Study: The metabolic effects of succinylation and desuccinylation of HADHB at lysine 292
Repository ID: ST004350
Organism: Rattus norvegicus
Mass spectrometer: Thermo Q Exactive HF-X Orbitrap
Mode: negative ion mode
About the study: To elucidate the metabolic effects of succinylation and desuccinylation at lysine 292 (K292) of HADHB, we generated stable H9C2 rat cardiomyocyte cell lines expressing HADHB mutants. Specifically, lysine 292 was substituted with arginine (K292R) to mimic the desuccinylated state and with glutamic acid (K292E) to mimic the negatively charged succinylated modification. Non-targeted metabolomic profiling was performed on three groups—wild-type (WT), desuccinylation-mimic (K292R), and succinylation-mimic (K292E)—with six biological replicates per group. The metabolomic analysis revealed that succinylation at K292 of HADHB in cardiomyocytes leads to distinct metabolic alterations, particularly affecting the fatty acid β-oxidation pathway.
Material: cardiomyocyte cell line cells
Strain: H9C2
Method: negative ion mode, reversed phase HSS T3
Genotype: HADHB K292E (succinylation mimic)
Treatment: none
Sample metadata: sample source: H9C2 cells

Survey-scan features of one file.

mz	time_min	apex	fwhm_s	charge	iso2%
290.933	9.06	6.6e5	25	-	-
159.878	9.06	5.6e5	25	-	-
268.868	9.06	5.0e5	31	-	-
315.980	9.06	4.9e5	8	-	-
187.860	9.07	3.1e6	22	-	-
186.864	9.07	2.6e6	36	-	-
138.998	9.07	1.5e6	48	-	-
96.976	9.07	9.8e5	4	-	-
116.937	9.07	9.8e5	5	-	-
255.028	9.07	7.5e5	19	-	-
244.898	9.07	6.6e5	24	-	-
210.899	9.07	5.8e5	35	-	-
422.931	9.07	5.5e5	28	-	-
178.920	9.07	5.4e5	42	-	-
113.054	9.07	4.5e5	17	-	-
224.839	9.07	4.3e5	37	-	-
310.835	9.08	8.7e5	25	-	-
218.959	9.08	4.9e5	26	-	-
297.443	9.10	1.9e6	52	-	-
289.009	9.10	1.2e6	22	-	-
579.024	9.10	4.9e5	11	-	-
312.463	9.10	4.8e5	23	-	-
208.914	9.10	4.5e5	32	-	-
194.988	9.11	4.8e5	6	-	-
300.434	9.11	4.3e5	12	-	-
406.936	9.12	7.3e5	24	-	-
384.870	9.12	6.0e5	28	-	-
308.957	9.13	2.1e6	35	-	-
364.926	9.13	9.9e5	28	-	-
166.993	9.13	4.3e5	19	-	-
292.912	9.14	1.2e6	37	-	-
606.075	9.14	5.4e5	12	-	-
279.450	9.14	4.7e5	10	-	-
316.421	9.14	4.6e5	10	-	-
179.841	9.16	5.7e5	6	-	-
327.935	9.16	5.0e5	25	-	-
252.490	9.18	1.2e6	46	-	-
96.975	9.18	1.1e6	24	-	-
188.862	9.19	8.2e5	35	-	-
222.842	9.19	7.0e5	36	-	-
